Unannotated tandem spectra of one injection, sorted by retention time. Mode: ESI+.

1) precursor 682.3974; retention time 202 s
ABUNDANT (over 50%):
637.3412
LESS ABUNDANT (10 to 50%):
637.3051,581.2742,665.3380
LOW ABUNDANCE (up to 10%):
531.2690,59.0631,353.1915,525.2083,119.0832,133.0639,237.1657

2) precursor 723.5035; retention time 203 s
ABUNDANT (over 50%):
723.5070
LESS ABUNDANT (10 to 50%):
100.1128
LOW ABUNDANCE (up to 10%):
663.4406,663.3892,663.2188,665.4385,663.2594,623.3069,185.0761,705.4741,679.3671,638.4174,83.0855,59.0597

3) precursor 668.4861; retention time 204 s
ABUNDANT (over 50%):
668.4838
LESS ABUNDANT (10 to 50%):
569.3818,651.3622
LOW ABUNDANCE (up to 10%):
595.2902,100.1129,119.0879,435.3006,435.3225,353.1777,651.3978,273.2562,83.0885,569.4113,100.1222,119.0758

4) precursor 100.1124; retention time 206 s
ABUNDANT (over 50%):
55.0576,83.0876,100.1143
LOW ABUNDANCE (up to 10%):
53.0409

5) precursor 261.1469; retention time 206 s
ABUNDANT (over 50%):
98.9755
LESS ABUNDANT (10 to 50%):
201.0729,99.9793,160.0352,201.0179,140.0044
LOW ABUNDANCE (up to 10%):
96.9598,141.0058,159.9967,178.0616

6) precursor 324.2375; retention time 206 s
ABUNDANT (over 50%):
279.0954,223.1046
LESS ABUNDANT (10 to 50%):
112.0783,201.0379,146.0633,181.0640,282.1801,181.0934,127.0887,109.1041
LOW ABUNDANCE (up to 10%):
217.9650,88.1081

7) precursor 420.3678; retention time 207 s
ABUNDANT (over 50%):
385.3318
LESS ABUNDANT (10 to 50%):
403.3396,325.0413,313.0050
LOW ABUNDANCE (up to 10%):
420.3712,361.2179,355.1038,338.2034,100.1151,403.2146,403.3171,360.2100,296.9958,71.0525,101.0573

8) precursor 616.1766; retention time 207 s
ABUNDANT (over 50%):
616.1722
LESS ABUNDANT (10 to 50%):
557.1571
LOW ABUNDANCE (up to 10%):
557.1764,89.0625,482.2132,100.1127,614.2225

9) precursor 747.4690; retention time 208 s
ABUNDANT (over 50%):
618.3188
LESS ABUNDANT (10 to 50%):
506.1888,674.3763,562.2503,730.4553,674.4020
LOW ABUNDANCE (up to 10%):
687.3206,685.4329,456.2194,163.1129,177.0976,643.3679,294.1108,562.2756,184.0731,687.3965,614.1683,614.1963,600.3052,599.1818,438.1881,400.1581

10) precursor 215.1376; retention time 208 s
ABUNDANT (over 50%):
113.9507,154.9753
LESS ABUNDANT (10 to 50%):
173.1296,131.9566,215.1361
LOW ABUNDANCE (up to 10%):
155.9965,69.9637,173.1410,156.0855,154.9344,155.0768,131.0839,112.9265,71.9424,85.0417

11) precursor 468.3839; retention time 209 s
ABUNDANT (over 50%):
451.3564,283.1718
LESS ABUNDANT (10 to 50%):
89.0645,133.0872,100.1112,177.1083
LOW ABUNDANCE (up to 10%):
141.1055

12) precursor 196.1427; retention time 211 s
ABUNDANT (over 50%):
154.9773,113.9512
LESS ABUNDANT (10 to 50%):
196.1428,154.0986,71.9427,112.0558
LOW ABUNDANCE (up to 10%):
69.9613,54.9410,131.9663,69.9689,110.9853,151.1000,95.0261

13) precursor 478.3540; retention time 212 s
ABUNDANT (over 50%):
88.1128
LESS ABUNDANT (10 to 50%):
88.0770
LOW ABUNDANCE (up to 10%):
460.1880

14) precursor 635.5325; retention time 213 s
ABUNDANT (over 50%):
635.5317
LESS ABUNDANT (10 to 50%):
523.2053,59.0610,355.2134
LOW ABUNDANCE (up to 10%):
467.1350,579.2484,575.3327,579.2737,617.1813,579.2855,184.0667,88.1169,245.0983,59.0709,219.1805,184.0792

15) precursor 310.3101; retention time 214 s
ABUNDANT (over 50%):
310.3140,293.1777
LESS ABUNDANT (10 to 50%):
237.1109,100.1120,293.2901,84.0861,101.0579,97.0706,127.0834,124.1160
LOW ABUNDANCE (up to 10%):
166.1312,181.0538,95.0881,88.1189,93.0804,253.1323,225.2050,168.1008

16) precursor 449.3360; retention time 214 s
ABUNDANT (over 50%):
449.3362,59.0630
LOW ABUNDANCE (up to 10%):
350.3424,366.1613,389.2590,350.2217,283.1390

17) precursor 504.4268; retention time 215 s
ABUNDANT (over 50%):
428.3651,504.4246
LESS ABUNDANT (10 to 50%):
446.3713
LOW ABUNDANCE (up to 10%):
165.0919,59.0621,100.1125,327.2461,88.0782,323.2194,114.0885,187.1515,119.0906,487.2848,327.2622,337.2264

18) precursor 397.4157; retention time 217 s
ABUNDANT (over 50%):
100.1129
LESS ABUNDANT (10 to 50%):
397.4157,337.2420,298.3074,310.1733
LOW ABUNDANCE (up to 10%):
83.0867,173.0418,155.0313,296.1604,298.1672,59.0706,88.1122,337.0868,285.1678,125.1375,285.1606,379.3061,362.2372,229.0949

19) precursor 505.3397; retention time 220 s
ABUNDANT (over 50%):
505.3400
LESS ABUNDANT (10 to 50%):
59.0622,447.3954
LOW ABUNDANCE (up to 10%):
447.3712,133.0637,338.2210,422.2037

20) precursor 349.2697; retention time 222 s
ABUNDANT (over 50%):
349.2668
LESS ABUNDANT (10 to 50%):
296.9155
LOW ABUNDANCE (up to 10%):
307.1486,59.0667

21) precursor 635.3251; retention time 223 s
ABUNDANT (over 50%):
635.3213
LESS ABUNDANT (10 to 50%):
579.2661,523.1985,219.1723,467.1528
LOW ABUNDANCE (up to 10%):
467.1330,575.1163,573.1819,618.1569,579.2244,523.2271,361.0877,163.1090,223.0493,59.0640,279.1117,271.2037,215.1484,100.1070

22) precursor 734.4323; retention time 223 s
ABUNDANT (over 50%):
734.4307
LESS ABUNDANT (10 to 50%):
635.3201,616.1771
LOW ABUNDANCE (up to 10%):
327.0803,100.1126,184.0715,674.2219,674.3063,523.1996,635.3602,614.1787,579.2634,674.1740,674.1926,635.3949,219.1689

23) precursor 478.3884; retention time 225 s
ABUNDANT (over 50%):
88.1136
LESS ABUNDANT (10 to 50%):
88.0769

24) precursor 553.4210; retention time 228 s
ABUNDANT (over 50%):
553.4171
LESS ABUNDANT (10 to 50%):
493.2888,59.0612
LOW ABUNDANCE (up to 10%):
517.4620,491.3390,493.3625,518.4719,100.1100,377.1936,380.1011,518.4365,446.1516,59.0748,284.1760,372.1086,337.1880,255.2255,222.0774,163.1246,449.3441,395.0648,283.0446,273.2457

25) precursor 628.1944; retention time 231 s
ABUNDANT (over 50%):
371.1017,355.0694,628.1944
LESS ABUNDANT (10 to 50%):
445.1190,223.0626,266.9984,281.0507,341.0190,429.0873
LOW ABUNDANCE (up to 10%):
297.0800,611.1665,207.0309,593.1568,241.0751,73.0481,611.3230

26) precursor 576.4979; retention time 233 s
ABUNDANT (over 50%):
559.4702,576.4943,279.2313
LESS ABUNDANT (10 to 50%):
541.4608
LOW ABUNDANCE (up to 10%):
523.4471,447.3438,95.0861,137.1324,261.2204,209.1545,243.2115,531.2692,375.3226,173.1340,123.1182,417.3719,223.1675

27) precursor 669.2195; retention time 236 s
ABUNDANT (over 50%):
669.2126,219.1753
LESS ABUNDANT (10 to 50%):
59.0634,596.3693,570.3316,607.0822
LOW ABUNDANCE (up to 10%):
596.3426,625.1561,570.3215,279.0923

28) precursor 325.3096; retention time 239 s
ABUNDANT (over 50%):
88.1117,208.1692,196.1472
LESS ABUNDANT (10 to 50%):
325.3101,180.1783,223.1128,308.2641,224.1351,264.9817,238.1518,127.0881,86.0982,84.0844,154.0977,226.1803,196.1047,100.1091,224.1185,224.1798,213.1833
LOW ABUNDANCE (up to 10%):
283.1690,59.0629,100.1164,83.0911,297.2890,283.1495,190.1597,182.0654

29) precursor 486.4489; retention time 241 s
ABUNDANT (over 50%):
100.1109
LESS ABUNDANT (10 to 50%):
88.1122,486.4561,399.2592,83.0873
LOW ABUNDANCE (up to 10%):
88.1228

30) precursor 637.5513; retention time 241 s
ABUNDANT (over 50%):
637.5505
LESS ABUNDANT (10 to 50%):
581.2466,525.1917,59.0634,620.2843,184.0746
LOW ABUNDANCE (up to 10%):
185.0786,59.0676,100.1119

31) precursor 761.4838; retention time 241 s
ABUNDANT (over 50%):
761.4841,219.1747
LESS ABUNDANT (10 to 50%):
744.4526
LOW ABUNDANCE (up to 10%):
179.1067,688.3959,632.3341

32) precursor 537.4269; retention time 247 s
ABUNDANT (over 50%):
537.4313
LESS ABUNDANT (10 to 50%):
59.0627,337.1987,433.2982
LOW ABUNDANCE (up to 10%):
282.0413,147.0637,433.2743,152.0788,417.2868,438.2394,281.0513,477.3267,100.1148,151.0718

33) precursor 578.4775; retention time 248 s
ABUNDANT (over 50%):
561.4848
LESS ABUNDANT (10 to 50%):
479.3748,543.4749,525.4624
LOW ABUNDANCE (up to 10%):
419.3526,449.3664,279.2310,100.1123,460.3110,307.2267,461.3649,417.3704,280.2315,477.3903,293.2479,404.2424,527.2282,281.2454,431.3512,321.2461,391.3237,348.1787,507.4523,307.2626,463.3764

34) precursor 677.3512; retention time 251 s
ABUNDANT (over 50%):
677.3486
LESS ABUNDANT (10 to 50%):
617.1780,59.0628
LOW ABUNDANCE (up to 10%):
616.1710,619.4011,579.5353,615.1958,617.3763,617.2481,617.4183,617.4517

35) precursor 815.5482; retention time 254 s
ABUNDANT (over 50%):
815.5400
LOW ABUNDANCE (up to 10%):
184.0736,759.3823,234.0936,755.4585,755.3384,755.4024,785.3875,755.5363,185.0791,669.4781,88.0813,797.4880,754.3903,711.3449,100.1129,798.4787,755.3734,490.3916

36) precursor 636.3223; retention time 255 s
ABUNDANT (over 50%):
619.2906
LESS ABUNDANT (10 to 50%):
589.2741,636.3260
LOW ABUNDANCE (up to 10%):
533.2167,220.0783,117.0072

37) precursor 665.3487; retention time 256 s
ABUNDANT (over 50%):
665.3466
LESS ABUNDANT (10 to 50%):
237.1613,545.2322,411.1866,119.0843,133.0690
LOW ABUNDANCE (up to 10%):
603.4189,441.1922,100.1154,307.1144,602.4354,133.0598,101.1219

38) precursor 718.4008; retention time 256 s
ABUNDANT (over 50%):
718.4022
LESS ABUNDANT (10 to 50%):
100.1124
LOW ABUNDANCE (up to 10%):
184.0770,701.2289,464.3316,185.0722

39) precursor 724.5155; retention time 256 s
ABUNDANT (over 50%):
724.5048
LESS ABUNDANT (10 to 50%):
625.4193
LOW ABUNDANCE (up to 10%):
59.0641,100.1107,88.1139,184.0759,184.0659,707.3437,707.4263,357.2683,591.5021,491.3428,119.0847,664.3555,104.1107,413.2527,669.5004

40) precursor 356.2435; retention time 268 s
ABUNDANT (over 50%):
339.3441
LESS ABUNDANT (10 to 50%):
356.2400,322.3206
LOW ABUNDANCE (up to 10%):
304.3121,347.2448,338.3332,297.1738,162.9491,100.1125,69.0717,135.1135

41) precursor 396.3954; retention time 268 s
ABUNDANT (over 50%):
59.0629,396.3947
LOW ABUNDANCE (up to 10%):
297.2122

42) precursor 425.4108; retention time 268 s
ABUNDANT (over 50%):
88.0762,425.4094,88.1136
LOW ABUNDANCE (up to 10%):
100.1087,70.0665,240.1525,239.1500,326.2878,408.2069

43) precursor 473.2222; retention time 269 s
ABUNDANT (over 50%):
417.1587
LESS ABUNDANT (10 to 50%):
473.2208,361.0942,147.0200
LOW ABUNDANCE (up to 10%):
305.0324,165.0300,229.0022,147.1166,210.9905

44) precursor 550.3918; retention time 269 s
ABUNDANT (over 50%):
550.3997,165.0900
LESS ABUNDANT (10 to 50%):
429.3728,221.0809
LOW ABUNDANCE (up to 10%):
177.0851,281.0541,295.1178,533.2899,490.2406,137.0958,207.0330,533.4643,468.2465,147.1138,133.1048,430.3250

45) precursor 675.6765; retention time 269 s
ABUNDANT (over 50%):
184.0726,338.3395
LESS ABUNDANT (10 to 50%):
185.0759,675.6755,186.0778
LOW ABUNDANCE (up to 10%):
303.3066,321.3032,576.3983,321.3219,124.9993,673.3926

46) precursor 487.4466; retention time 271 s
ABUNDANT (over 50%):
487.4502
LESS ABUNDANT (10 to 50%):
59.0653,427.2486,97.0761
LOW ABUNDANCE (up to 10%):
88.1136,349.2578,362.2148,171.1187,133.1002

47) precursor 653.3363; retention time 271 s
ABUNDANT (over 50%):
653.3389
LOW ABUNDANCE (up to 10%):
447.1747,391.1013,353.1964,447.1511,184.0751

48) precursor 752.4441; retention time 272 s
ABUNDANT (over 50%):
752.4442
LESS ABUNDANT (10 to 50%):
132.1391,653.3465
LOW ABUNDANCE (up to 10%):
653.3233,132.1130

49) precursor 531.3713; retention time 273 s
ABUNDANT (over 50%):
531.3689
LESS ABUNDANT (10 to 50%):
59.0632,475.2264
LOW ABUNDANCE (up to 10%):
351.2522,119.0880,529.7001,167.0647

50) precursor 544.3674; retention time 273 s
ABUNDANT (over 50%):
100.1147,544.3723,417.1519
LOW ABUNDANCE (up to 10%):
509.3183,509.3534,184.0763,83.0931

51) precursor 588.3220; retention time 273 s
ABUNDANT (over 50%):
588.3220
LESS ABUNDANT (10 to 50%):
433.1556,100.1130
LOW ABUNDANCE (up to 10%):
433.1310,116.1076,377.0765

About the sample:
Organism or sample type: Homo sapiens
Study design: Plasma untargeted metabolomics and lipidomics of scleroderma patients at low or high risk of pulmonary arterial hypertension (PAH) compared with healthy controls. High-risk patients underwent catheterization and were classed as normal, borderline or PAH. Blood was drawn at rest and at peak exercise.
Sample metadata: clinical group: scleroderma, low risk of PAH; material: plasma; treatment: rest; method: reversed-phase LC-MS, positive mode, QTOF
Title: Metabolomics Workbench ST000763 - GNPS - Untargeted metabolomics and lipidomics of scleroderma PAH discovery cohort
